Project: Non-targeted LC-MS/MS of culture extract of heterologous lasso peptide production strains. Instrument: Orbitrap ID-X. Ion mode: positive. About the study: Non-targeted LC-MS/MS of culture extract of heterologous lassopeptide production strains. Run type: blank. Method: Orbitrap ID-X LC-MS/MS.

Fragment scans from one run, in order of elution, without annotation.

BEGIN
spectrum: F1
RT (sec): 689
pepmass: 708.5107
{383.1493, 8} {439.2122, 30} {495.1901, 4} {495.2752, 100} {551.3398, 59} {607.4032, 47} {663.4669, 42} {708.5114, 66}
END

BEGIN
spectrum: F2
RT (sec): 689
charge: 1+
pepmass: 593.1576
{91.0570, 23} {114.0729, 6} {149.0445, 13} {167.0552, 6} {221.0844, 18} {239.0949, 17} {268.9787, 16} {281.0516, 11}
{285.0099, 43} {299.0623, 21} {344.9776, 5} {355.0699, 100} {418.9977, 6} {447.3073, 3}
END

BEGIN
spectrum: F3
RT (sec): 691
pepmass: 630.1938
{89.0592, 19} {91.0569, 17} {223.0633, 43} {225.0616, 16} {285.0098, 30} {287.0075, 25} {299.0622, 18} {301.0597, 17}
{355.0695, 59} {356.0702, 36} {357.0677, 100} {361.0259, 18} {371.1012, 19} {373.0993, 32}
END

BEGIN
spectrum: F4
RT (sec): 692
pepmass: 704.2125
{89.0609, 78} {91.0586, 29} {133.0880, 40} {223.0677, 48} {285.0155, 39} {299.0681, 32} {301.0655, 26} {355.0765, 84}
{356.0771, 49} {357.0751, 100} {359.0351, 36} {361.0336, 46} {373.1061, 37} {431.0961, 43}
END

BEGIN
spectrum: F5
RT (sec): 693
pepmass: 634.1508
{89.0592, 3} {91.0571, 3} {133.0853, 3} {225.0611, 5} {239.1488, 4} {287.0071, 3} {289.0060, 3} {357.0677, 7}
{358.0677, 7} {359.0662, 12} {360.0662, 4} {361.0650, 4} {375.0981, 4} {634.1503, 100}
END

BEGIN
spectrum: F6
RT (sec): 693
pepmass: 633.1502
{91.0567, 6} {224.0643, 5} {225.0609, 8} {287.0071, 7} {288.0074, 5} {356.0695, 6} {357.0673, 13} {358.0679, 22}
{359.0658, 12} {360.0657, 9} {373.1001, 5} {374.1003, 6} {375.0977, 5} {633.1500, 100}
END

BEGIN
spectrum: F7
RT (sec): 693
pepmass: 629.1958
{89.0596, 20} {91.0572, 27} {223.0637, 42} {224.0645, 23} {285.0099, 29} {286.0104, 24} {299.0620, 31} {300.0626, 29}
{355.0697, 67} {356.0704, 100} {359.0282, 19} {360.0285, 23} {371.1013, 22} {372.1021, 34}
END

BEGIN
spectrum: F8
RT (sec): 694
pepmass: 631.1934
{91.0570, 27} {223.0637, 46} {224.0645, 36} {225.0617, 26} {285.0102, 28} {286.0106, 30} {287.0080, 32} {355.0701, 42}
{356.0709, 84} {357.0684, 93} {358.0685, 100} {372.1026, 26} {373.1001, 29} {374.1001, 33}
END

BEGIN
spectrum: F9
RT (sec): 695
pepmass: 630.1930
{91.0572, 29} {223.0636, 43} {225.0618, 17} {285.0100, 27} {287.0078, 23} {299.0623, 27} {301.0598, 26} {355.0695, 60}
{356.0701, 36} {357.0676, 100} {361.0262, 24} {371.1011, 20} {373.0987, 35} {431.0872, 14}
END

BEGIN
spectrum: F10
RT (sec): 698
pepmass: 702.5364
{87.0453, 11} {89.0609, 100} {91.0587, 8} {133.0880, 66} {167.0583, 7} {177.1152, 14} {223.0678, 13} {285.0154, 14}
{299.0678, 22} {355.0768, 38} {359.0351, 23} {371.1087, 11} {429.0976, 12} {503.3159, 30}
END

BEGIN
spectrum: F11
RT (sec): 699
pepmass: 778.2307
{149.0447, 13} {223.0637, 46} {225.0430, 16} {281.0517, 26} {285.0101, 31} {299.0622, 49} {341.0185, 12} {355.0700, 100}
{356.0710, 16} {357.0675, 26} {359.0287, 33} {361.0268, 11} {371.1016, 24} {429.0891, 29}
END

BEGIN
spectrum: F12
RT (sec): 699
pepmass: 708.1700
{89.0606, 5} {225.0648, 3} {327.2077, 5} {357.0736, 5} {358.0732, 3} {359.0723, 5} {363.0258, 3} {383.1473, 5}
{439.2119, 34} {495.2746, 100} {551.3397, 54} {607.4026, 44} {663.4658, 43}
END

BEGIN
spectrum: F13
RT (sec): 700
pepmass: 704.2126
{89.0609, 42} {91.0586, 36} {223.0677, 52} {285.0155, 37} {299.0681, 55} {301.0658, 42} {355.0766, 85} {356.0772, 48}
{357.0749, 100} {359.0352, 53} {360.0358, 29} {361.0335, 61} {373.1064, 34} {431.0964, 41}
END

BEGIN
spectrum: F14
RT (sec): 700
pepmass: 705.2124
{91.0586, 37} {223.0676, 51} {285.0154, 38} {287.0132, 35} {301.0657, 35} {355.0765, 61} {356.0774, 94} {357.0749, 100}
{358.0751, 88} {360.0353, 40} {361.0331, 47} {362.0332, 36} {373.1067, 34} {432.0962, 42}
END

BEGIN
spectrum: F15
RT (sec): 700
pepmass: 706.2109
{91.0586, 25} {149.0471, 21} {223.0675, 28} {287.0129, 31} {301.0653, 38} {355.0761, 33} {356.0777, 32} {357.0743, 100}
{358.0744, 36} {359.0724, 38} {361.0331, 45} {373.1071, 32} {431.0953, 26} {433.0939, 23}
END

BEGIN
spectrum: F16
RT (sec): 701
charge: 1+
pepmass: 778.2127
{223.0634, 76} {224.0640, 26} {281.0509, 30} {285.0095, 32} {299.0616, 59} {300.0618, 26} {301.0593, 35} {355.0687, 94}
{356.0692, 59} {357.0667, 100} {359.0268, 31} {361.0249, 30} {373.0971, 25} {431.0854, 35}
END

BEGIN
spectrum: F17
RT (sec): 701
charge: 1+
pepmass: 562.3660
{89.0595, 45} {133.0860, 22} {151.0965, 6} {171.0204, 6} {177.1122, 5} {195.1230, 72} {199.0157, 5} {293.0579, 11}
{305.1334, 5} {309.2823, 8} {349.1209, 37} {405.1844, 100} {461.2469, 54} {517.3102, 31}
END

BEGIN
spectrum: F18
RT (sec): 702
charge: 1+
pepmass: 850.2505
{149.0442, 10} {223.0634, 32} {225.0421, 15} {268.9783, 10} {281.0513, 20} {285.0097, 35} {299.0617, 47} {341.0180, 10}
{355.0693, 100} {356.0700, 17} {357.0673, 23} {359.0280, 33} {371.1005, 23} {429.0887, 28}
END

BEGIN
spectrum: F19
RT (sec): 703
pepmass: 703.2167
{89.0609, 75} {133.0880, 50} {223.0678, 43} {285.0152, 40} {286.0159, 24} {299.0677, 37} {300.0681, 27} {355.0767, 86}
{356.0775, 100} {359.0352, 40} {360.0357, 38} {371.1086, 27} {372.1095, 32} {430.0982, 36}
END

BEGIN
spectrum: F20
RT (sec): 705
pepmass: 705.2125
{91.0587, 38} {149.0473, 35} {223.0679, 49} {224.0684, 35} {285.0155, 36} {300.0691, 35} {355.0768, 57} {356.0776, 98}
{357.0748, 100} {358.0755, 83} {360.0356, 39} {361.0338, 45} {362.0330, 37} {432.0962, 43}
END

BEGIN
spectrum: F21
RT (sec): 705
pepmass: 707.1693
{91.0586, 33} {223.0672, 27} {225.0656, 34} {287.0138, 31} {301.0661, 49} {302.0661, 29} {356.0772, 39} {357.0744, 77}
{358.0756, 100} {359.0749, 51} {361.0339, 44} {362.0334, 52} {374.1087, 28} {432.0960, 36}
END

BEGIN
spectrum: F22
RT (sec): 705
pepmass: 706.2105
{91.0587, 27} {223.0676, 29} {225.0656, 25} {287.0136, 32} {301.0663, 29} {355.0766, 28} {356.0777, 34} {357.0746, 100}
{358.0747, 39} {359.0737, 44} {361.0331, 46} {373.1073, 33} {431.0959, 31} {433.0952, 23}
END

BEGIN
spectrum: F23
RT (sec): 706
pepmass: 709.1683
{89.0606, 17} {327.2064, 13} {383.1445, 9} {439.1490, 10} {439.2110, 35} {440.2155, 31} {495.2746, 76} {496.2781, 100}
{551.3389, 31} {552.3434, 66} {607.4042, 20} {608.4061, 66} {663.4657, 14} {664.4695, 52}
END

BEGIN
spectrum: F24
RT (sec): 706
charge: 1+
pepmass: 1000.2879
{149.0448, 22} {268.9792, 16} {281.0532, 23} {285.0110, 45} {299.0635, 44} {300.0642, 17} {355.0711, 100} {356.0717, 41}
{357.0695, 36} {359.0296, 54} {360.0302, 22} {361.0277, 17} {371.1032, 31} {429.0913, 32}
END

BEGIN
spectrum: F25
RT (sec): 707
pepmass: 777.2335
{89.0597, 22} {149.0449, 24} {223.0637, 35} {281.0514, 30} {285.0100, 41} {299.0620, 54} {300.0625, 32} {355.0694, 100}
{356.0700, 90} {359.0280, 47} {360.0283, 33} {371.1010, 33} {372.1020, 32} {430.0894, 29}
END

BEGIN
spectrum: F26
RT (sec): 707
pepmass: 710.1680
{89.0609, 50} {95.0864, 28} {166.8345, 22} {439.2119, 31} {440.2118, 28} {495.2718, 28} {496.2781, 100} {497.2802, 47}
{552.3399, 55} {608.3886, 25} {609.4045, 44} {665.4666, 42}
END

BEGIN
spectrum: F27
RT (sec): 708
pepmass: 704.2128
{91.0586, 24} {223.0677, 45} {285.0153, 36} {287.0132, 23} {299.0681, 33} {301.0657, 23} {355.0765, 83} {356.0773, 46}
{357.0750, 100} {359.0352, 34} {361.0335, 41} {371.1087, 25} {373.1065, 33} {431.0960, 38}
END

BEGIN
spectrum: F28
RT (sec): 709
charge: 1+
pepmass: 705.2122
{91.0588, 36} {223.0679, 48} {285.0157, 34} {287.0134, 34} {300.0688, 34} {355.0769, 61} {356.0775, 89} {357.0753, 100}
{358.0755, 84} {360.0359, 38} {361.0336, 47} {373.1068, 34} {431.0967, 33} {432.0970, 38}
END

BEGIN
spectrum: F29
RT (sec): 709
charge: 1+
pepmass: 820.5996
{89.0596, 100} {131.0701, 6} {133.0860, 90} {175.0968, 5} {177.1125, 23} {177.2024, 3} {219.1212, 4} {221.1387, 5}
{265.1660, 6} {326.8144, 4} {355.0745, 4} {415.2583, 5} {520.8569, 4} {635.3882, 30}
END

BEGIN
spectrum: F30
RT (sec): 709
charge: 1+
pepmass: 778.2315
{149.0461, 26} {223.0659, 36} {281.0546, 26} {285.0130, 40} {299.0653, 54} {301.0630, 28} {355.0737, 100} {356.0742, 50}
{357.0721, 84} {359.0326, 38} {361.0304, 37} {371.1057, 35} {373.1037, 26} {431.0927, 29}
END

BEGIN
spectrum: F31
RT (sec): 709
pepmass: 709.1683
{89.0609, 25} {133.0874, 17} {384.1512, 12} {439.2127, 45} {440.2142, 26} {461.2410, 20} {495.2756, 88} {496.2787, 100}
{551.3397, 35} {552.3433, 71} {607.4031, 23} {608.4057, 65} {663.4598, 15} {664.4693, 64}
END

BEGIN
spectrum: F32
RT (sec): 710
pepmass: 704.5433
{89.0610, 47} {91.0587, 34} {223.0680, 48} {285.0156, 46} {287.0137, 29} {299.0684, 36} {301.0657, 29} {355.0770, 76}
{356.0778, 51} {357.0753, 100} {359.0355, 41} {361.0340, 47} {373.1065, 31} {431.0967, 37}
END

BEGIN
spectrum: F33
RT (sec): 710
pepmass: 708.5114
{89.0608, 9} {133.0878, 8} {309.2845, 15} {327.2066, 8} {359.0718, 5} {383.1482, 9} {439.2119, 33} {495.1893, 3}
{495.2745, 100} {551.3392, 61} {607.4020, 53} {663.4659, 42} {708.5107, 51}
END

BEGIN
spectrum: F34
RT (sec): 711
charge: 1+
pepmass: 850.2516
{149.0445, 15} {223.0634, 35} {225.0424, 15} {281.0512, 23} {285.0096, 36} {299.0616, 48} {341.0177, 14} {355.0689, 100}
{356.0693, 29} {357.0668, 43} {359.0274, 34} {361.0255, 15} {371.1005, 25} {429.0877, 27}
END

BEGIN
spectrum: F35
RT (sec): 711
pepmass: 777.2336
{149.0447, 23} {223.0637, 37} {281.0516, 31} {285.0101, 44} {299.0621, 52} {300.0628, 33} {355.0696, 100} {356.0703, 94}
{359.0281, 48} {360.0284, 34} {371.1012, 34} {372.1021, 31} {429.0884, 23} {430.0894, 31}
END

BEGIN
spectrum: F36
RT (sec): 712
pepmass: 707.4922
{223.0688, 26} {225.0668, 29} {287.0161, 36} {301.0691, 30} {356.0796, 34} {357.0771, 77} {358.0777, 100} {359.0766, 44}
{360.0755, 32} {361.0376, 31} {362.0374, 31} {373.1080, 24} {374.1085, 30} {432.0996, 39}
END

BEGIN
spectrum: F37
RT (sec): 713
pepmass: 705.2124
{91.0593, 37} {223.0691, 51} {285.0175, 37} {301.0678, 32} {355.0791, 60} {356.0797, 95} {357.0773, 100} {358.0780, 82}
{360.0383, 39} {361.0357, 45} {362.0363, 33} {373.1096, 33} {431.0989, 33} {432.0993, 43}
END

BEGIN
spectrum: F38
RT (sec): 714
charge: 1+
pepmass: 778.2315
{149.0450, 26} {223.0641, 38} {281.0527, 24} {285.0110, 38} {299.0633, 55} {301.0612, 32} {355.0710, 100} {356.0715, 51}
{357.0692, 91} {359.0297, 41} {361.0276, 38} {371.1027, 31} {373.1001, 28} {431.0895, 28}
END

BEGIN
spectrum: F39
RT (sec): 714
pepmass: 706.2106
{91.0587, 34} {223.0679, 30} {225.0659, 27} {287.0133, 32} {301.0662, 48} {355.0771, 27} {356.0773, 36} {357.0754, 100}
{358.0752, 41} {359.0731, 38} {361.0337, 60} {373.1066, 33} {431.0957, 29} {433.0947, 26}
END

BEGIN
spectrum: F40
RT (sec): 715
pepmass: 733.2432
{87.0453, 13} {89.0609, 100} {90.0644, 11} {133.0880, 56} {134.0915, 8} {149.0610, 4} {177.1151, 11} {178.1182, 4}
{547.3430, 9} {548.3475, 15}
END

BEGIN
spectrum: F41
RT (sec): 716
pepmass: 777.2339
{149.0446, 25} {223.0636, 38} {281.0514, 29} {285.0098, 46} {286.0101, 24} {299.0619, 55} {300.0627, 32} {355.0693, 100}
{356.0699, 92} {359.0279, 46} {360.0280, 36} {371.1010, 33} {372.1016, 32} {430.0890, 29}
END

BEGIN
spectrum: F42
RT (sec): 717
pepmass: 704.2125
{91.0587, 36} {223.0679, 50} {285.0157, 36} {299.0682, 57} {301.0660, 41} {355.0770, 82} {356.0777, 48} {357.0753, 100}
{359.0356, 52} {360.0359, 31} {361.0338, 62} {371.1089, 29} {373.1063, 34} {431.0965, 42}
END

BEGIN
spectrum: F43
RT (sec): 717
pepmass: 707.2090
{91.0586, 28} {223.0674, 25} {225.0657, 32} {287.0135, 37} {301.0669, 43} {302.0664, 30} {356.0777, 46} {357.0751, 80}
{358.0752, 100} {359.0735, 50} {360.0750, 28} {361.0326, 34} {362.0345, 37} {432.0966, 30}
END

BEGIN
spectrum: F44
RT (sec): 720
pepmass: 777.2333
{149.0449, 25} {223.0639, 37} {281.0517, 29} {285.0101, 44} {286.0107, 24} {299.0622, 53} {300.0629, 33} {355.0697, 100}
{356.0706, 92} {359.0285, 46} {360.0287, 35} {371.1013, 34} {372.1023, 34} {430.0895, 33}
END

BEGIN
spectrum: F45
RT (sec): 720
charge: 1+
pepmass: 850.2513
{91.0570, 6} {149.0444, 10} {223.0634, 15} {225.0426, 8} {268.9786, 10} {281.0512, 16} {285.0096, 31} {299.0616, 34}
{341.0179, 13} {355.0692, 100} {359.0277, 34} {371.1009, 24} {429.0886, 25} {445.1192, 8}
END

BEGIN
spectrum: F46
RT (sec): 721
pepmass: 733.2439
{87.0453, 13} {89.0609, 100} {90.0644, 10} {131.0716, 4} {133.0880, 60} {134.0913, 9} {149.0614, 3} {177.1152, 11}
{178.1179, 4} {221.1409, 3} {547.3425, 8} {548.3463, 14}
END

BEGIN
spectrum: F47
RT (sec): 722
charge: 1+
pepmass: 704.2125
{91.0587, 39} {223.0679, 48} {285.0155, 37} {299.0682, 54} {301.0659, 42} {355.0769, 84} {356.0777, 48} {357.0753, 100}
{359.0355, 52} {360.0359, 30} {361.0338, 62} {371.1088, 29} {373.1063, 37} {431.0963, 45}
END

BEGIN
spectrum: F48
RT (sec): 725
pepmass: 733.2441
{87.0452, 13} {89.0609, 100} {90.0644, 11} {133.0880, 58} {134.0914, 11} {177.1151, 11} {221.1422, 4} {547.3431, 9}
{548.3459, 18}
END

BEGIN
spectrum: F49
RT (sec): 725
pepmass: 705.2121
{91.0586, 52} {223.0678, 51} {299.0681, 50} {300.0686, 52} {301.0659, 52} {355.0767, 63} {356.0775, 99} {357.0751, 100}
{358.0754, 83} {359.0353, 40} {360.0358, 55} {361.0334, 68} {362.0336, 49} {432.0962, 42}
END

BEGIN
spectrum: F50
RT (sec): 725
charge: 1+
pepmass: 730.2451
{89.0610, 19} {223.0681, 36} {285.0138, 22} {285.0439, 24} {299.0683, 33} {341.0245, 18} {355.0772, 100} {359.0349, 49}
{371.1090, 45} {429.0980, 48} {467.1104, 23} {468.1120, 39} {541.1308, 16} {542.1326, 49}
END

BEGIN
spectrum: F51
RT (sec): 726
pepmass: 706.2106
{91.0587, 22} {223.0678, 30} {225.0657, 27} {287.0135, 33} {301.0662, 32} {355.0770, 31} {356.0778, 33} {357.0753, 100}
{358.0757, 41} {359.0735, 42} {361.0338, 41} {373.1073, 31} {431.0967, 28} {433.0945, 25}
END

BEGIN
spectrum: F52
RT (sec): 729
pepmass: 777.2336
{149.0446, 24} {223.0636, 36} {281.0514, 26} {285.0099, 43} {286.0102, 23} {299.0619, 55} {300.0623, 32} {355.0694, 100}
{356.0701, 91} {359.0280, 43} {360.0284, 39} {371.1011, 30} {372.1019, 33} {430.0895, 29}
END

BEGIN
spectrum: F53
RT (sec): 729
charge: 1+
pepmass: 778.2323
{149.0447, 25} {223.0637, 40} {281.0516, 29} {285.0102, 43} {299.0624, 59} {301.0602, 30} {355.0699, 100} {356.0706, 53}
{357.0682, 87} {359.0286, 41} {361.0268, 37} {371.1015, 33} {373.0991, 32} {431.0877, 33}
END

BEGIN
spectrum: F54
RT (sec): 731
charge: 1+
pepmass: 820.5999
{89.0596, 100} {117.0910, 4} {131.0702, 8} {133.0860, 87} {175.0971, 5} {177.1126, 25} {221.1391, 9} {283.1765, 4}
{353.2190, 5} {355.0712, 3} {635.3876, 32} {820.6084, 30}
END

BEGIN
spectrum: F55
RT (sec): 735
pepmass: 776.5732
{89.0596, 28} {133.0859, 26} {149.0448, 18} {223.0639, 26} {225.0433, 13} {268.9789, 14} {281.0517, 25} {285.0103, 39}
{299.0624, 48} {341.0184, 18} {355.0702, 100} {359.0288, 41} {371.1018, 29} {429.0895, 25}
END

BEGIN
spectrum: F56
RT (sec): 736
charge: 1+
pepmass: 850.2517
{91.0570, 6} {149.0445, 12} {223.0635, 17} {225.0429, 9} {268.9783, 9} {281.0515, 16} {285.0098, 34} {299.0620, 34}
{341.0178, 14} {355.0695, 100} {359.0280, 37} {371.1015, 26} {429.0887, 25} {445.1196, 7}
END

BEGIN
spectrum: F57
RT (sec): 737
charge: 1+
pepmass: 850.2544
{149.0449, 12} {223.0637, 28} {225.0430, 12} {268.9788, 9} {281.0515, 18} {285.0101, 28} {299.0622, 38} {341.0181, 11}
{355.0697, 100} {356.0705, 14} {357.0678, 21} {359.0283, 27} {371.1013, 18} {429.0887, 24}
END

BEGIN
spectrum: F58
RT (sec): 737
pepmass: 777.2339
{149.0448, 23} {223.0639, 33} {281.0517, 28} {285.0103, 44} {286.0107, 23} {299.0623, 57} {300.0630, 34} {355.0701, 100}
{356.0707, 90} {359.0286, 44} {360.0288, 35} {371.1017, 31} {372.1022, 31} {430.0900, 30}
END

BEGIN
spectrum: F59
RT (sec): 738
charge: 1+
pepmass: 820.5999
{89.0596, 100} {131.0703, 6} {133.0861, 87} {175.0975, 5} {177.1125, 21} {221.1392, 8} {281.2017, 3} {299.0619, 4}
{397.2446, 4} {498.3141, 3} {629.7393, 4} {635.3881, 29} {752.5388, 4} {820.6067, 26}
END

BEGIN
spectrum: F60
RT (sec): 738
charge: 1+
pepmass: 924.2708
{149.0442, 17} {223.0636, 18} {281.0510, 19} {285.0096, 42} {299.0617, 45} {341.0184, 17} {355.0696, 100} {356.0700, 68}
{359.0283, 44} {360.0284, 27} {371.1013, 25} {372.1018, 16} {429.0886, 29} {430.0902, 28}
END

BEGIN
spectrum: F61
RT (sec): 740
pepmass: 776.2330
{91.0572, 8} {149.0448, 15} {223.0639, 25} {225.0433, 11} {268.9789, 11} {281.0518, 23} {285.0103, 35} {299.0623, 45}
{341.0185, 17} {355.0701, 100} {359.0287, 43} {371.1016, 34} {429.0891, 28} {445.1204, 9}
END

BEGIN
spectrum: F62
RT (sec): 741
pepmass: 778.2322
{149.0444, 30} {223.0634, 35} {281.0511, 31} {285.0097, 46} {299.0618, 53} {301.0598, 31} {355.0693, 100} {356.0699, 56}
{357.0674, 89} {359.0279, 40} {361.0260, 38} {371.1010, 30} {373.0983, 29} {431.0872, 31}
END

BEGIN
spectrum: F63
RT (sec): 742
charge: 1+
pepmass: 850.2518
{91.0572, 7} {149.0447, 13} {223.0638, 18} {225.0432, 10} {268.9786, 11} {281.0515, 18} {285.0101, 34} {299.0621, 36}
{341.0184, 14} {355.0699, 100} {359.0283, 33} {371.1015, 28} {429.0891, 24} {445.1204, 8}
END

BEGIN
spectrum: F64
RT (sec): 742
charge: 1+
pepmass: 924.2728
{149.0448, 17} {281.0512, 18} {285.0098, 43} {286.0103, 18} {299.0619, 41} {300.0624, 18} {355.0692, 100} {356.0699, 65}
{359.0276, 51} {360.0280, 32} {371.1009, 28} {372.1018, 22} {429.0886, 28} {430.0892, 25}
END

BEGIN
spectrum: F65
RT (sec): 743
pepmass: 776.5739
{89.0596, 22} {133.0859, 20} {149.0448, 16} {223.0637, 25} {225.0431, 13} {268.9787, 13} {281.0515, 24} {285.0100, 40}
{299.0620, 47} {341.0179, 17} {355.0696, 100} {359.0281, 40} {371.1013, 30} {429.0887, 24}
END

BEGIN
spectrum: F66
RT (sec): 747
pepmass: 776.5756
{89.0596, 20} {133.0858, 18} {149.0448, 18} {223.0638, 28} {225.0432, 14} {268.9789, 13} {281.0517, 24} {285.0102, 40}
{299.0622, 48} {341.0182, 18} {355.0700, 100} {359.0285, 41} {371.1016, 31} {429.0891, 25}
END

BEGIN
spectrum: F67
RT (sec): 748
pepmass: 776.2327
{91.0573, 8} {149.0449, 15} {223.0639, 25} {225.0433, 11} {268.9790, 11} {281.0519, 23} {285.0103, 34} {299.0623, 44}
{341.0184, 17} {355.0702, 100} {359.0288, 41} {371.1017, 34} {429.0893, 29} {445.1205, 10}
END

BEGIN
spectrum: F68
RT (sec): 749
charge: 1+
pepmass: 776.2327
{149.0444, 28} {223.0634, 40} {281.0512, 32} {285.0099, 45} {299.0620, 56} {301.0597, 31} {355.0695, 100} {356.0699, 54}
{357.0675, 92} {359.0281, 42} {361.0263, 38} {371.1011, 33} {373.0986, 32} {431.0872, 31}
END

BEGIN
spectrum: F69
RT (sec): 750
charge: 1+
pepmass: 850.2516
{91.0573, 6} {149.0449, 12} {223.0638, 19} {225.0432, 9} {268.9787, 11} {281.0514, 17} {285.0101, 35} {299.0622, 33}
{341.0178, 15} {355.0695, 100} {359.0282, 38} {371.1014, 28} {429.0890, 24} {445.1197, 8}
END

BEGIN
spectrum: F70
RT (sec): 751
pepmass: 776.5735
{89.0596, 14} {133.0859, 13} {149.0448, 16} {223.0637, 26} {225.0430, 13} {268.9785, 14} {281.0514, 27} {285.0099, 40}
{299.0619, 51} {341.0175, 17} {355.0693, 100} {359.0279, 43} {371.1010, 29} {429.0882, 24}
END

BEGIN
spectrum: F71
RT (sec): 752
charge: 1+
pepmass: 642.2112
{89.0594, 21} {91.0570, 12} {133.0856, 13} {223.0642, 16} {225.0429, 7} {237.0793, 46} {268.9786, 13} {281.0513, 14}
{285.0103, 28} {299.0620, 28} {355.0700, 100} {359.0287, 16} {371.1024, 20} {429.0907, 9}
END

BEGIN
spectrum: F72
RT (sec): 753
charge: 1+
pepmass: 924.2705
{149.0443, 13} {223.0633, 16} {225.0426, 10} {268.9785, 12} {281.0511, 15} {285.0097, 32} {299.0621, 33} {341.0181, 14}
{355.0695, 100} {359.0282, 43} {371.1015, 29} {429.0892, 37} {445.1202, 9} {605.5496, 4}
END

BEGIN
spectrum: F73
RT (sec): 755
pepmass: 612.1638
{89.0595, 9} {91.0572, 5} {133.0857, 7} {223.0638, 63} {225.0432, 26} {227.0228, 7} {268.9787, 6} {281.0518, 56}
{285.0103, 17} {297.0830, 22} {299.0623, 100} {355.0703, 100} {357.0680, 8} {371.1016, 7}
END

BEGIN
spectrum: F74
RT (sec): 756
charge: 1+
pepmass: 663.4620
{327.0801, 2} {383.1415, 14} {439.2033, 37} {495.2652, 73} {551.3278, 35} {607.3903, 20} {663.4633, 100}
END

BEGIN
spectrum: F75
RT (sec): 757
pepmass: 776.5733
{89.0596, 10} {149.0449, 19} {223.0641, 26} {225.0433, 14} {268.9790, 13} {281.0519, 25} {285.0104, 40} {299.0624, 49}
{341.0185, 19} {355.0703, 100} {359.0289, 44} {371.1018, 31} {429.0894, 27} {445.1205, 9}
END

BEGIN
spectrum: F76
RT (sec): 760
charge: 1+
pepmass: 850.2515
{149.0444, 20} {223.0633, 27} {285.0098, 46} {299.0619, 47} {301.0595, 21} {355.0693, 100} {356.0697, 54} {357.0675, 73}
{359.0280, 39} {360.0281, 21} {361.0257, 28} {371.1012, 27} {373.0987, 21} {431.0875, 23}
END

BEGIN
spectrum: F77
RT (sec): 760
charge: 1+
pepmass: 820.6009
{89.0596, 100} {131.0703, 4} {133.0860, 94} {175.0969, 9} {177.1127, 28} {221.1386, 6} {265.1671, 5} {299.0654, 4}
{309.1908, 5} {355.0699, 5} {357.0722, 4} {412.7989, 4} {520.3469, 4} {635.3860, 34}
END

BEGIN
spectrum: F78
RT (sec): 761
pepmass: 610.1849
{91.0573, 12} {149.0449, 15} {167.0555, 6} {221.0846, 26} {239.0952, 20} {268.9788, 11} {281.0516, 12} {282.2795, 7}
{285.0101, 28} {299.0622, 23} {310.3107, 8} {355.0698, 100} {415.0369, 6} {418.9953, 7}
END

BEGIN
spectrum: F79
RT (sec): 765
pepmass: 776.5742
{149.0447, 17} {167.0553, 7} {223.0638, 24} {225.0431, 13} {268.9787, 13} {281.0516, 19} {285.0100, 39} {299.0622, 52}
{341.0180, 14} {355.0698, 100} {359.0284, 44} {371.1015, 29} {429.0890, 26} {445.1201, 8}
END

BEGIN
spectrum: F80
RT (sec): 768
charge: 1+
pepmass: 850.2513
{91.0571, 8} {149.0446, 12} {223.0635, 16} {225.0427, 9} {268.9784, 11} {281.0513, 16} {285.0098, 32} {299.0619, 33}
{341.0175, 15} {355.0693, 100} {359.0279, 35} {371.1010, 28} {429.0887, 23} {445.1197, 9}
END

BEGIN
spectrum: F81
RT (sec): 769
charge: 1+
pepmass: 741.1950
{91.0573, 16} {149.0449, 49} {167.0554, 18} {221.0846, 20} {225.0432, 15} {239.0949, 14} {281.0515, 50} {299.0621, 100}
{341.0183, 18} {344.9761, 21} {355.0696, 16} {359.0282, 46} {415.0370, 25} {429.0889, 14}
END

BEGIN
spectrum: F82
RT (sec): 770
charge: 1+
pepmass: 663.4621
{327.0768, 2} {383.1411, 12} {439.2033, 32} {495.2652, 68} {551.3277, 31} {607.3902, 19} {663.4634, 100}
END

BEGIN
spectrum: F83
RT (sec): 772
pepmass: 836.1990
{89.0595, 31} {149.0450, 49} {223.0645, 33} {281.0526, 24} {285.0107, 30} {299.0628, 49} {355.0709, 100} {359.0298, 44}
{415.0391, 33} {418.9974, 53} {429.0897, 23} {475.0050, 46} {489.0562, 25} {563.0757, 30}
END

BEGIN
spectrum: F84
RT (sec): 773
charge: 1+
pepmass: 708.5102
{383.1491, 8} {439.2120, 35} {495.1899, 4} {495.2748, 100} {551.3394, 57} {607.4025, 52} {663.4664, 46} {708.5095, 41}
END

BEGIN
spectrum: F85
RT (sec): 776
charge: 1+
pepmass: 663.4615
{383.1417, 16} {439.2039, 47} {495.2660, 97} {551.3286, 48} {607.3915, 27} {663.4644, 100}
END

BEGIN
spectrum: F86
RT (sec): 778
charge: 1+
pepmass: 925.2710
{149.0444, 13} {223.0634, 35} {225.0426, 14} {268.9786, 11} {281.0513, 22} {285.0097, 35} {299.0618, 45} {341.0179, 15}
{355.0692, 100} {356.0697, 16} {357.0669, 20} {359.0279, 40} {371.1011, 23} {429.0883, 37}
END

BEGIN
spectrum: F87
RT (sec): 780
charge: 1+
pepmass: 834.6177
{89.0596, 100} {117.0909, 3} {131.0704, 6} {133.0859, 92} {175.0967, 5} {177.1124, 22} {219.1233, 3} {221.1395, 9}
{309.1926, 5} {353.2203, 5} {355.0692, 6} {635.3874, 32} {834.6210, 22}
END

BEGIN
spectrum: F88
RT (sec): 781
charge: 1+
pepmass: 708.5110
{383.1414, 8} {439.2038, 32} {495.2658, 100} {495.3486, 3} {551.3283, 61} {607.3912, 46} {663.4521, 37}
END

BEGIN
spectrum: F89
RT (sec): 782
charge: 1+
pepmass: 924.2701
{149.0448, 14} {167.0552, 5} {223.0637, 13} {225.0432, 9} {268.9790, 10} {281.0517, 18} {285.0103, 38} {299.0621, 34}
{341.0188, 18} {355.0699, 100} {359.0284, 45} {371.1017, 31} {429.0891, 32} {445.1198, 8}
END

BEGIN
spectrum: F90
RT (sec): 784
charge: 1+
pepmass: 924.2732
{149.0445, 17} {223.0636, 18} {281.0518, 15} {285.0101, 39} {299.0621, 42} {341.0183, 17} {355.0700, 100} {356.0705, 28}
{357.0678, 37} {359.0286, 45} {361.0255, 17} {371.1015, 21} {429.0893, 31} {431.0879, 15}
END

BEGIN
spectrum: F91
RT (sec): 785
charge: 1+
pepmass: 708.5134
{383.1509, 8} {439.2149, 37} {495.1541, 3} {495.1906, 6} {495.2785, 100} {551.2383, 3} {551.3425, 67} {607.4070, 53}
{663.4705, 46} {708.5150, 20}
END
